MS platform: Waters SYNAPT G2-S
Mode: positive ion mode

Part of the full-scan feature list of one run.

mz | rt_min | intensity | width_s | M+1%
190.9331 | 0.16 | 2.8e3 | 31 | -
218.9277 | 0.16 | 7.6e2 | 31 | -
179.9162 | 0.30 | 6.3e2 | 23 | -
201.8851 | 0.38 | 5.7e2 | 20 | -
309.9375 | 0.43 | 5.0e2 | 25 | -
401.8077 | 0.51 | 3.0e2 | 20 | -
141.9587 | 0.57 | 1.5e3 | 20 | -
130.0864 | 0.63 | 5.0e3 | 38 | -
130.0501 | 0.77 | 9.4e3 | 13 | -
140.0685 | 0.77 | 8.8e3 | 21 | -
110.0716 | 0.77 | 8.0e3 | 17 | -
156.0765 | 0.77 | 5.1e3 | 17 | -
162.0762 | 0.77 | 4.3e3 | 17 | -
127.0388 | 0.77 | 3.1e3 | 21 | -
362.0136 | 0.77 | 3.0e3 | 25 | -
144.0655 | 0.77 | 2.9e3 | 17 | -
126.0222 | 0.77 | 2.8e3 | 30 | -
309.1643 | 0.77 | 2.1e3 | 35 | -
291.1549 | 0.77 | 1.9e3 | 30 | -
156.0421 | 0.86 | 1.0e4 | 26 | -
784.3039 | 0.86 | 7.6e3 | 25 | -
306.1543 | 0.86 | 3.4e3 | 17 | -
211.1050 | 0.86 | 2.3e3 | 30 | -
273.1429 | 0.86 | 1.7e3 | 26 | -
321.0572 | 0.92 | 6.5e3 | 17 | -
283.0185 | 0.92 | 4.1e3 | 21 | -
407.1109 | 0.92 | 3.9e3 | 16 | -
470.2692 | 1.00 | 7.8e3 | 12 | -
644.3199 | 1.00 | 6.1e3 | 12 | -
239.1132 | 1.00 | 5.9e3 | 34 | -
298.1864 | 1.00 | 5.8e3 | 34 | 19
365.2749 | 1.00 | 5.4e3 | 26 | -
167.0923 | 1.00 | 4.8e3 | 17 | -
233.1491 | 1.00 | 3.0e3 | 38 | -
467.1350 | 1.00 | 1.8e3 | 30 | -
249.1339 | 1.00 | 1.6e3 | 26 | -
147.1128 | 1.00 | 1.5e3 | 35 | -
252.0527 | 1.00 | 1.2e3 | 21 | -
298.0962 | 1.06 | 9.9e3 | 26 | -
144.1021 | 1.06 | 7.3e3 | 35 | -
651.1107 | 1.06 | 6.3e3 | 21 | -
127.0328 | 1.06 | 5.4e3 | 17 | -
252.0772 | 1.06 | 5.2e3 | 21 | -
116.0708 | 1.06 | 1.9e3 | 50 | -
385.1276 | 1.06 | 1.6e3 | 29 | -
489.1113 | 1.06 | 1.5e3 | 30 | -
604.0430 | 1.06 | 1.2e3 | 16 | -
263.0818 | 1.06 | 1.1e3 | 33 | -
396.0333 | 1.06 | 7.4e2 | 33 | -
160.1331 | 1.12 | 1.0e4 | 12 | -
459.1459 | 1.12 | 7.3e3 | 24 | 22
560.0766 | 1.12 | 5.6e3 | 25 | -
294.5974 | 1.12 | 5.1e3 | 29 | 39
347.0236 | 1.12 | 5.0e3 | 16 | -
582.0584 | 1.12 | 4.4e3 | 25 | -
217.0679 | 1.12 | 3.6e3 | 21 | -
442.9633 | 1.12 | 3.4e3 | 24 | -
304.1602 | 1.12 | 3.1e3 | 30 | -
195.1122 | 1.12 | 2.8e3 | 21 | -
244.1172 | 1.12 | 2.8e3 | 21 | -
286.0852 | 1.12 | 2.6e3 | 36 | 34
165.1023 | 1.12 | 1.7e3 | 24 | -
213.1224 | 1.12 | 1.7e3 | 16 | -
176.1280 | 1.12 | 1.6e3 | 16 | -
157.0974 | 1.12 | 1.5e3 | 21 | -
646.0397 | 1.12 | 1.5e3 | 33 | -
257.0816 | 1.12 | 1.4e3 | 16 | -
302.1195 | 1.12 | 1.3e3 | 29 | -
203.1377 | 1.12 | 1.3e3 | 21 | -
281.1041 | 1.12 | 1.2e3 | 29 | -
357.1210 | 1.12 | 1.1e3 | 16 | -
200.1211 | 1.12 | 1.1e3 | 16 | -
498.9564 | 1.12 | 1.0e3 | 29 | -
102.0554 | 1.12 | 1.0e3 | 21 | -
315.0936 | 1.12 | 8.5e2 | 21 | -
120.9662 | 1.12 | 8.1e2 | 26 | -
233.9823 | 1.12 | 6.4e2 | 21 | -
204.1229 | 1.21 | 8.3e3 | 29 | -
386.0457 | 1.21 | 6.6e3 | 24 | 16
364.0642 | 1.21 | 4.7e3 | 24 | -
211.0689 | 1.21 | 4.2e3 | 21 | -
717.1114 | 1.21 | 4.0e3 | 17 | -
234.9973 | 1.21 | 3.3e3 | 33 | -
401.9880 | 1.21 | 3.1e3 | 21 | -
611.0218 | 1.21 | 3.1e3 | 29 | -
158.0437 | 1.21 | 2.9e3 | 29 | -
260.1711 | 1.21 | 2.5e3 | 24 | -
668.0227 | 1.21 | 2.4e3 | 24 | -
133.0318 | 1.21 | 2.2e3 | 17 | -
626.9972 | 1.21 | 1.8e3 | 29 | -
357.2485 | 1.21 | 1.6e3 | 38 | -
755.0771 | 1.21 | 1.5e3 | 29 | -
150.0570 | 1.21 | 1.3e3 | 21 | -
357.2112 | 1.21 | 1.2e3 | 25 | -
135.0302 | 1.21 | 1.2e3 | 33 | -
174.0394 | 1.21 | 1.2e3 | 22 | -
566.0778 | 1.21 | 1.2e3 | 17 | -
287.1347 | 1.21 | 1.0e3 | 33 | -
185.0931 | 1.21 | 9.7e2 | 17 | -
610.1669 | 1.21 | 9.0e2 | 41 | -
619.9693 | 1.21 | 6.5e2 | 22 | -
317.1928 | 1.21 | 6.3e2 | 29 | -
426.9896 | 1.27 | 9.6e3 | 36 | 13
119.0355 | 1.27 | 9.2e3 | 29 | -
392.0329 | 1.27 | 8.1e3 | 26 | 12
360.1846 | 1.27 | 7.6e3 | 12 | -
428.0349 | 1.27 | 3.6e3 | 50 | -
198.9680 | 1.27 | 2.3e3 | 22 | -
180.0997 | 1.27 | 1.9e3 | 17 | -
241.0794 | 1.27 | 1.6e3 | 17 | -
372.0381 | 1.27 | 1.6e3 | 21 | -
282.1153 | 1.27 | 1.3e3 | 29 | -
408.0302 | 1.27 | 1.3e3 | 29 | -
146.0610 | 1.27 | 1.0e3 | 25 | -
744.0697 | 1.27 | 7.5e2 | 29 | -
371.1122 | 1.35 | 8.5e3 | 21 | -
123.0443 | 1.35 | 7.1e3 | 24 | -
165.0547 | 1.35 | 6.1e3 | 29 | 14
393.0941 | 1.35 | 3.4e3 | 33 | -
652.0519 | 1.35 | 3.1e3 | 29 | 33
630.0673 | 1.35 | 2.7e3 | 29 | 33
515.1432 | 1.35 | 2.3e3 | 22 | -
832.3023 | 1.35 | 2.0e3 | 17 | -
276.0899 | 1.35 | 1.8e3 | 17 | -
294.0995 | 1.35 | 1.8e3 | 25 | -
589.0460 | 1.35 | 1.2e3 | 17 | -
428.1254 | 1.35 | 1.1e3 | 25 | -
120.0198 | 1.35 | 1.0e3 | 17 | -
661.0044 | 1.35 | 9.2e2 | 20 | -
249.9784 | 1.35 | 6.9e2 | 17 | -
119.0494 | 1.41 | 1.0e4 | 29 | 10
333.1396 | 1.41 | 9.2e3 | 29 | 18
147.0443 | 1.41 | 6.7e3 | 29 | 13
179.0677 | 1.41 | 3.5e3 | 24 | -
182.0812 | 1.41 | 3.2e3 | 29 | -
118.0655 | 1.41 | 3.0e3 | 24 | -
149.0599 | 1.41 | 2.7e3 | 20 | -
406.1437 | 1.41 | 2.3e3 | 25 | -
670.2524 | 1.41 | 1.9e3 | 20 | -
181.0097 | 1.41 | 1.6e3 | 17 | -
155.0817 | 1.41 | 1.6e3 | 33 | -
357.2138 | 1.41 | 1.4e3 | 17 | -
107.0497 | 1.41 | 1.2e3 | 20 | -
121.0652 | 1.41 | 1.2e3 | 20 | -
466.0123 | 1.41 | 9.8e2 | 25 | -
674.0295 | 1.41 | 9.4e2 | 29 | -
136.0144 | 1.49 | 9.5e3 | 25 | -
310.1277 | 1.49 | 9.0e3 | 46 | 19
110.0353 | 1.49 | 8.3e3 | 29 | -
290.1337 | 1.49 | 4.4e3 | 21 | -
175.0074 | 1.49 | 3.1e3 | 25 | -
596.1682 | 1.49 | 3.0e3 | 29 | 49
292.1172 | 1.49 | 2.7e3 | 46 | -
369.1106 | 1.49 | 2.1e3 | 16 | -
295.0586 | 1.49 | 2.0e3 | 34 | -
353.1097 | 1.49 | 1.8e3 | 29 | -
204.0330 | 1.49 | 1.8e3 | 25 | -
334.0951 | 1.49 | 1.8e3 | 17 | -
226.0229 | 1.49 | 1.7e3 | 17 | -
450.0165 | 1.49 | 1.4e3 | 58 | -
686.2521 | 1.49 | 1.2e3 | 20 | -
264.1220 | 1.49 | 1.0e3 | 38 | -
391.0921 | 1.49 | 9.5e2 | 16 | -
160.0306 | 1.49 | 7.7e2 | 21 | -
556.1352 | 1.55 | 6.8e3 | 29 | -
312.1153 | 1.55 | 6.1e3 | 24 | 15
379.1191 | 1.55 | 5.2e3 | 29 | -
226.0450 | 1.55 | 4.3e3 | 21 | -
161.0920 | 1.55 | 2.7e3 | 17 | -
564.0475 | 1.55 | 2.5e3 | 34 | -
188.0683 | 1.55 | 2.4e3 | 25 | -
335.1265 | 1.55 | 2.4e3 | 17 | -
427.0921 | 1.55 | 2.2e3 | 21 | -
328.0887 | 1.55 | 1.5e3 | 17 | -
444.0308 | 1.55 | 1.3e3 | 42 | -
462.0532 | 1.55 | 1.2e3 | 21 | -
686.0973 | 1.55 | 1.0e3 | 29 | -
594.0817 | 1.55 | 8.3e2 | 20 | -
468.0633 | 1.55 | 6.9e2 | 17 | -
220.0284 | 1.55 | 6.2e2 | 16 | -
664.1129 | 1.61 | 8.2e3 | 38 | 23
557.1433 | 1.61 | 6.7e3 | 21 | -
424.1001 | 1.61 | 6.2e3 | 29 | 20
703.2228 | 1.61 | 5.0e3 | 21 | 27
176.0656 | 1.61 | 4.8e3 | 16 | -
350.1191 | 1.61 | 4.1e3 | 34 | 30
680.2019 | 1.61 | 4.0e3 | 21 | 45
578.1178 | 1.61 | 3.9e3 | 24 | 26
446.0820 | 1.61 | 3.6e3 | 29 | -
636.2658 | 1.61 | 3.3e3 | 21 | -
301.1423 | 1.61 | 2.4e3 | 21 | -
542.0640 | 1.61 | 2.4e3 | 46 | -
761.2248 | 1.61 | 2.1e3 | 41 | 73
677.1940 | 1.61 | 2.1e3 | 24 | -
524.0551 | 1.61 | 1.8e3 | 45 | -
798.3219 | 1.61 | 1.5e3 | 25 | -
216.0540 | 1.61 | 1.5e3 | 21 | -
395.0918 | 1.61 | 1.4e3 | 29 | -
260.1598 | 1.61 | 1.3e3 | 21 | -
758.2169 | 1.61 | 1.2e3 | 53 | -
483.1084 | 1.61 | 1.1e3 | 17 | -
259.0372 | 1.61 | 8.4e2 | 21 | -
106.0290 | 1.69 | 4.3e3 | 21 | -
289.0405 | 1.69 | 3.9e3 | 24 | -
322.1859 | 1.69 | 3.8e3 | 13 | -
342.0722 | 1.69 | 2.6e3 | 21 | -
761.2295 | 1.69 | 2.5e3 | 41 | 61
329.0278 | 1.69 | 2.3e3 | 21 | -
135.0169 | 1.69 | 1.9e3 | 21 | -
353.1335 | 1.69 | 1.3e3 | 33 | -
689.0551 | 1.75 | 9.4e3 | 33 | 32
695.0706 | 1.75 | 8.0e3 | 41 | 18
404.1725 | 1.75 | 5.9e3 | 17 | -
674.0737 | 1.75 | 3.7e3 | 24 | -
711.0380 | 1.75 | 2.7e3 | 41 | -
717.0530 | 1.75 | 1.7e3 | 46 | -
282.1413 | 1.75 | 1.6e3 | 17 | -
696.0467 | 1.75 | 1.5e3 | 29 | -
242.0621 | 1.75 | 1.4e3 | 17 | -
369.2121 | 1.75 | 1.3e3 | 29 | -
147.0765 | 1.75 | 1.0e3 | 41 | -
710.0318 | 1.75 | 1.0e3 | 38 | -
660.1215 | 1.75 | 9.7e2 | 29 | -
688.0494 | 1.83 | 8.7e3 | 33 | -
262.0883 | 1.83 | 4.0e3 | 29 | -
326.1222 | 1.83 | 3.7e3 | 29 | -
253.1175 | 1.83 | 3.3e3 | 22 | -
215.1384 | 1.83 | 3.3e3 | 21 | -
675.0809 | 1.83 | 3.2e3 | 17 | -
655.1054 | 1.83 | 2.6e3 | 24 | -
278.0641 | 1.83 | 1.9e3 | 21 | -
189.0755 | 1.83 | 1.8e3 | 22 | -
204.1338 | 1.83 | 1.6e3 | 33 | -
684.0771 | 1.83 | 1.4e3 | 29 | 50
218.0645 | 1.83 | 1.3e3 | 21 | -
196.0825 | 1.83 | 9.8e2 | 17 | -
698.0449 | 1.83 | 9.4e2 | 24 | -
673.5862 | 1.83 | 8.5e2 | 26 | -
703.0501 | 1.83 | 7.9e2 | 29 | -
613.6078 | 1.83 | 7.3e2 | 21 | -
308.1120 | 1.83 | 7.3e2 | 21 | -
142.0499 | 1.89 | 2.7e3 | 29 | -
605.0505 | 1.89 | 2.3e3 | 29 | -
227.1386 | 1.89 | 2.2e3 | 29 | -
665.0773 | 1.89 | 1.8e3 | 29 | -
693.0572 | 1.89 | 1.4e3 | 29 | -
325.1140 | 1.89 | 1.1e3 | 75 | -
614.0304 | 1.89 | 1.1e3 | 17 | 133
614.3439 | 1.89 | 1.0e3 | 21 | -
613.0962 | 1.89 | 1.0e3 | 21 | -
520.1126 | 1.89 | 9.6e2 | 21 | -
662.0869 | 1.89 | 9.4e2 | 17 | -
288.5398 | 1.89 | 8.7e2 | 26 | -
664.0629 | 1.89 | 7.9e2 | 33 | -
669.0743 | 1.97 | 8.8e3 | 29 | 34
238.0502 | 1.97 | 7.1e3 | 29 | 31
211.0199 | 1.97 | 6.9e3 | 26 | -
466.1038 | 1.97 | 6.8e3 | 26 | -
276.5653 | 1.97 | 6.8e3 | 26 | 23
261.0534 | 1.97 | 6.7e3 | 29 | 30
209.0043 | 1.97 | 6.3e3 | 26 | -
421.0824 | 1.97 | 5.6e3 | 29 | 17
224.0530 | 1.97 | 5.3e3 | 29 | 23
199.0708 | 1.97 | 5.2e3 | 29 | -
308.5830 | 1.97 | 5.1e3 | 29 | -
258.1093 | 1.97 | 4.9e3 | 29 | -
467.0890 | 1.97 | 4.8e3 | 26 | 28
265.0301 | 1.97 | 4.7e3 | 26 | -
233.0585 | 1.97 | 4.2e3 | 26 | -
288.0638 | 1.97 | 4.0e3 | 26 | -
267.5542 | 1.97 | 3.8e3 | 26 | -
270.5656 | 1.97 | 3.6e3 | 26 | -
261.5343 | 1.97 | 3.5e3 | 33 | 40
298.0771 | 1.97 | 3.5e3 | 29 | -
213.1229 | 1.97 | 3.3e3 | 26 | -
140.0166 | 1.97 | 3.1e3 | 26 | -
550.1234 | 1.97 | 3.0e3 | 29 | 36
162.0219 | 1.97 | 2.8e3 | 29 | -
475.0929 | 1.97 | 2.3e3 | 26 | -
658.5847 | 1.97 | 2.3e3 | 21 | 47
348.1678 | 1.97 | 2.2e3 | 29 | -
243.5600 | 1.97 | 2.2e3 | 26 | -
215.5396 | 1.97 | 2.1e3 | 21 | -
298.0502 | 1.97 | 2.0e3 | 46 | -
181.0605 | 1.97 | 1.8e3 | 29 | -
256.0918 | 1.97 | 1.7e3 | 26 | -
142.0317 | 1.97 | 1.7e3 | 34 | -
238.0919 | 1.97 | 1.7e3 | 24 | -
669.5764 | 1.97 | 1.6e3 | 26 | -
613.9384 | 1.97 | 1.5e3 | 17 | -
274.1024 | 1.97 | 1.5e3 | 26 | -
110.0716 | 1.97 | 1.4e3 | 33 | -
339.0539 | 1.97 | 1.4e3 | 26 | -
617.2958 | 1.97 | 1.4e3 | 26 | -
297.5442 | 1.97 | 1.3e3 | 43 | -
618.1107 | 1.97 | 1.3e3 | 21 | -
246.5639 | 1.97 | 1.3e3 | 21 | -
617.1242 | 1.97 | 1.1e3 | 16 | -
611.1411 | 1.97 | 1.1e3 | 21 | -
614.3880 | 1.97 | 1.1e3 | 21 | -
416.2193 | 1.97 | 1.1e3 | 108 | -
521.0990 | 1.97 | 1.1e3 | 21 | -
672.5885 | 1.97 | 1.0e3 | 24 | -
337.0622 | 1.97 | 1.0e3 | 21 | -
670.1782 | 1.97 | 9.9e2 | 24 | -
660.0868 | 1.97 | 9.9e2 | 21 | -
663.0864 | 1.97 | 8.9e2 | 24 | -
206.1508 | 1.97 | 8.7e2 | 46 | -
640.1907 | 1.97 | 8.5e2 | 21 | -
400.0617 | 1.97 | 7.7e2 | 33 | -
263.0142 | 1.97 | 6.7e2 | 16 | -
149.0224 | 1.97 | 6.6e2 | 50 | -
318.0718 | 2.03 | 7.8e3 | 24 | 25
350.1799 | 2.03 | 5.8e3 | 21 | -
245.0580 | 2.03 | 4.5e3 | 33 | -
334.0415 | 2.03 | 4.4e3 | 34 | 31
306.0740 | 2.03 | 4.2e3 | 26 | -
344.0873 | 2.03 | 3.5e3 | 17 | -
322.1057 | 2.03 | 3.0e3 | 17 | -
335.0414 | 2.03 | 2.9e3 | 26 | -
613.1153 | 2.03 | 2.6e3 | 21 | -
340.0599 | 2.03 | 2.5e3 | 29 | -
176.0372 | 2.03 | 2.4e3 | 17 | -
237.1339 | 2.03 | 2.4e3 | 17 | -
145.0606 | 2.03 | 2.3e3 | 26 | -
193.0633 | 2.03 | 2.2e3 | 17 | -
535.1847 | 2.03 | 2.1e3 | 29 | -
102.0552 | 2.03 | 2.1e3 | 26 | -
185.0381 | 2.03 | 2.1e3 | 29 | -
131.0448 | 2.03 | 2.1e3 | 26 | -
378.0085 | 2.03 | 2.1e3 | 33 | -
260.5608 | 2.03 | 2.0e3 | 21 | -
614.2553 | 2.03 | 1.8e3 | 21 | -
692.0590 | 2.03 | 1.8e3 | 38 | -
211.0707 | 2.03 | 1.8e3 | 29 | -
338.0462 | 2.03 | 1.8e3 | 34 | -
170.0269 | 2.03 | 1.8e3 | 38 | -
241.1537 | 2.03 | 1.6e3 | 51 | -
677.0645 | 2.03 | 1.5e3 | 38 | -
219.5586 | 2.03 | 1.5e3 | 29 | -
345.0281 | 2.03 | 1.5e3 | 33 | -
330.0704 | 2.03 | 1.5e3 | 29 | -
191.0479 | 2.03 | 1.5e3 | 29 | -
310.1744 | 2.03 | 1.3e3 | 46 | -
678.0660 | 2.03 | 1.3e3 | 24 | 67
317.5424 | 2.03 | 1.3e3 | 29 | -
294.5391 | 2.03 | 1.2e3 | 29 | -
266.5606 | 2.03 | 1.2e3 | 21 | -
215.0485 | 2.03 | 1.2e3 | 29 | -
322.0525 | 2.03 | 1.1e3 | 29 | -
317.0496 | 2.03 | 1.1e3 | 38 | -
614.2918 | 2.03 | 1.1e3 | 26 | -
614.0715 | 2.03 | 1.1e3 | 21 | -
614.5232 | 2.03 | 1.1e3 | 21 | -
613.9855 | 2.03 | 1.1e3 | 21 | -
319.0616 | 2.03 | 1.1e3 | 29 | -
323.0351 | 2.03 | 1.0e3 | 29 | -
289.0481 | 2.03 | 1.0e3 | 26 | -
683.5735 | 2.03 | 1.0e3 | 33 | 66
197.1276 | 2.03 | 1.0e3 | 16 | -
336.0395 | 2.03 | 9.7e2 | 24 | -
234.0475 | 2.03 | 9.6e2 | 21 | -
538.0323 | 2.03 | 8.4e2 | 24 | -
681.5675 | 2.03 | 8.4e2 | 21 | -
338.1804 | 2.03 | 8.4e2 | 45 | -
303.5435 | 2.03 | 7.7e2 | 21 | -
278.5705 | 2.03 | 7.6e2 | 29 | -
260.0742 | 2.03 | 7.1e2 | 33 | -
359.9956 | 2.03 | 6.5e2 | 26 | -
659.1190 | 2.09 | 4.2e3 | 33 | -
278.1308 | 2.09 | 4.0e3 | 21 | -
402.1243 | 2.09 | 3.7e3 | 29 | -
674.0860 | 2.09 | 3.7e3 | 16 | -
294.1502 | 2.09 | 2.2e3 | 24 | -
362.0083 | 2.09 | 1.5e3 | 29 | -
353.0149 | 2.09 | 1.5e3 | 38 | -
713.0360 | 2.09 | 1.2e3 | 33 | -
328.0513 | 2.09 | 8.0e2 | 38 | -
712.0339 | 2.09 | 7.6e2 | 29 | -
234.1328 | 2.09 | 6.5e2 | 49 | -
173.1284 | 2.18 | 3.0e3 | 46 | -
701.0829 | 2.18 | 2.9e3 | 46 | 23
477.0686 | 2.18 | 2.1e3 | 25 | -
361.0015 | 2.18 | 1.5e3 | 43 | -
723.0623 | 2.18 | 1.1e3 | 17 | -
332.1093 | 2.18 | 1.1e3 | 21 | -
150.0547 | 2.18 | 6.8e2 | 33 | -
258.1329 | 2.24 | 9.1e3 | 33 | 14
316.1351 | 2.24 | 8.4e3 | 29 | 15
381.0813 | 2.24 | 7.8e3 | 25 | -
230.1380 | 2.24 | 7.3e3 | 33 | 12
280.0925 | 2.24 | 6.8e3 | 41 | 12
218.1382 | 2.24 | 6.1e3 | 33 | -
455.0877 | 2.24 | 5.0e3 | 29 | 17
277.1462 | 2.24 | 4.3e3 | 45 | -
118.0866 | 2.24 | 3.9e3 | 62 | -
122.0239 | 2.24 | 3.1e3 | 17 | -
159.1129 | 2.24 | 3.0e3 | 25 | -
296.0646 | 2.24 | 2.8e3 | 29 | -
132.1022 | 2.24 | 2.0e3 | 29 | -
